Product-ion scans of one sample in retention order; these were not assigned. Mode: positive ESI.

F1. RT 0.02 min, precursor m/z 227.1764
strong (>30%): 100.112 209.164 227.175
medium (5-30%): 199.076
weak (<5%): 64.904 66.062 83.085 117.138 143.084 170.054 171.078 181.085 199.110 209.078

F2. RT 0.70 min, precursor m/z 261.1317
strong (>30%): 261.130
weak (<5%): 53.081 186.132 201.090 201.127 215.106 215.141 219.101 219.137 243.027 243.101 243.137 243.173 258.896

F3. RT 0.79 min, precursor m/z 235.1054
strong (>30%): 151.038 235.106
medium (5-30%): 111.053
weak (<5%): 113.964 131.973 175.075 175.112 189.091 189.127 193.121 207.102 217.085 217.122 217.158

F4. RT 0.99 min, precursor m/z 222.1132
strong (>30%): 222.111
medium (5-30%): 204.101
weak (<5%): 74.936 162.090 163.038 176.070 176.106 178.086 178.121 190.085 194.080 204.029 204.064 204.138

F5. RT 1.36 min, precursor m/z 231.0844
strong (>30%): 231.083
weak (<5%): 107.084 111.044 173.078 175.076 185.095 189.054 189.091 189.127 203.069 203.106 213.054 213.091 213.127

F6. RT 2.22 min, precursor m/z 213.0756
strong (>30%): 153.054 167.070 195.065 213.072
medium (5-30%): 109.064 111.043 121.064 125.059 139.075 149.059 151.074 153.101 167.033 185.095

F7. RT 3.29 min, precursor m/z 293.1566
strong (>30%): 171.120 293.157
medium (5-30%): 275.146
weak (<5%): 105.033 127.130 153.110

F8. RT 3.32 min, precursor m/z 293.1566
strong (>30%): 171.120 293.157
medium (5-30%): 275.147
weak (<5%): 105.033 127.131 153.110 172.124

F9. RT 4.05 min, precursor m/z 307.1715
strong (>30%): 185.136 307.172
medium (5-30%): 186.139
weak (<5%): 85.083 105.033 153.110 275.146

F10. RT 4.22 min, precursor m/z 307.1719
strong (>30%): 185.136 307.172
medium (5-30%): 186.139
weak (<5%): 85.084 105.033 153.110 275.146

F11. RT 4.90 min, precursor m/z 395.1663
strong (>30%): 395.163
medium (5-30%): 223.093 307.149 377.154
weak (<5%): 209.079 225.074 239.087 251.089 305.170 333.165 335.143 351.138 351.174 363.138

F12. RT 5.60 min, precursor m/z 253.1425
strong (>30%): 235.132 253.140
medium (5-30%): 149.095 151.075 189.127 193.085 193.122 195.100 207.100 207.138 211.096 217.122 235.096 235.168

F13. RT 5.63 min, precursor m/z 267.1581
strong (>30%): 249.147 267.156
medium (5-30%): 99.043 123.080 151.075 189.127 193.085 203.142 207.100 207.137 221.115 221.152 231.137 249.113

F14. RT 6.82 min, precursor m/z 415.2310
strong (>30%): 97.101 125.095 189.111 227.127 415.227
medium (5-30%): 83.085 107.085 135.080 143.106 153.090 171.101 229.140
weak (<5%): 111.080 301.067

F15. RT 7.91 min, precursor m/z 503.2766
strong (>30%): 403.229
medium (5-30%): 145.100 251.086 287.145 331.207 345.189
weak (<5%): 107.085 141.091 207.213 229.104 263.126 317.172 385.162 421.180

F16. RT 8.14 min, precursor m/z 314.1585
strong (>30%): 186.099 212.150 219.136 254.161
medium (5-30%): 74.887 97.064 107.868 156.957 180.114 224.738 256.167 268.139 280.930 296.166

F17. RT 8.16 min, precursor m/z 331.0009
strong (>30%): 98.984
medium (5-30%): 116.994 174.992 176.988 313.177 313.214
weak (<5%): 100.988 119.084 203.106 252.995 271.131 271.167 285.182 313.142

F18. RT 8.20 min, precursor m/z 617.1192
strong (>30%): 319.057 321.052
medium (5-30%): 187.009 320.059
weak (<5%): 89.978 100.075 188.015 189.004 190.011 197.837 198.142 216.928 218.984 255.113

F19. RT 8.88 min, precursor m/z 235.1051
strong (>30%): 151.039 235.105
medium (5-30%): 111.053
weak (<5%): 152.042

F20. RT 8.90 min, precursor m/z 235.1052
strong (>30%): 151.039 235.105
medium (5-30%): 111.053
weak (<5%): 152.042

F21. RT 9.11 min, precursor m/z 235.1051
strong (>30%): 151.038 235.105
medium (5-30%): 111.053
weak (<5%): 95.085 121.101 133.101 135.116 147.116 175.111 175.147 189.163 217.121 217.158 217.194

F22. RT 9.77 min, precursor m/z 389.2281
strong (>30%): 389.223
medium (5-30%): 109.101 371.255 371.291
weak (<5%): 95.085 107.085 119.085 123.080 123.116 135.116 137.095 149.131 165.089 371.045

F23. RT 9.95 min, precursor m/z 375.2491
strong (>30%): 375.249
weak (<5%): 249.109

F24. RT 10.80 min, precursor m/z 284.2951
strong (>30%): 284.293
weak (<5%): 74.060 140.106

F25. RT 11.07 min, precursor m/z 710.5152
strong (>30%): 496.267 497.271 552.329 553.333 609.394
medium (5-30%): 199.132 440.203 495.264 551.323 608.391 665.449
weak (<5%): 152.819 271.048 590.030

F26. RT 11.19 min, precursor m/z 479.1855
strong (>30%): 260.106 274.121 451.163 474.180
medium (5-30%): 191.036 246.090 261.113 275.129 288.136 315.162 316.168 395.116 456.169 479.184

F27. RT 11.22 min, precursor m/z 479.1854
strong (>30%): 260.106 274.122 451.164 474.180
medium (5-30%): 191.036 246.090 247.098 261.114 275.129 316.168 339.055 395.117 456.169 479.184

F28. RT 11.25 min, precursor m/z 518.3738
strong (>30%): 361.192 417.254
medium (5-30%): 473.316 518.372
weak (<5%): 305.128

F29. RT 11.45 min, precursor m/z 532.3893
strong (>30%): 375.207 431.271
medium (5-30%): 85.118 126.829 141.856 147.931 147.943 174.865 181.022 185.019 189.995 344.187 387.705 459.739

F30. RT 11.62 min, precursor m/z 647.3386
strong (>30%): 647.337
weak (<5%): 60.916 61.935 74.088 120.110 132.138 144.068 198.207 298.963 332.222 354.078 489.354 527.386 604.718

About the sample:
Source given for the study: environmental samples
Instrument: LTQ Orbitrap Elite
This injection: material: sea spray aerosol on filter
Dataset: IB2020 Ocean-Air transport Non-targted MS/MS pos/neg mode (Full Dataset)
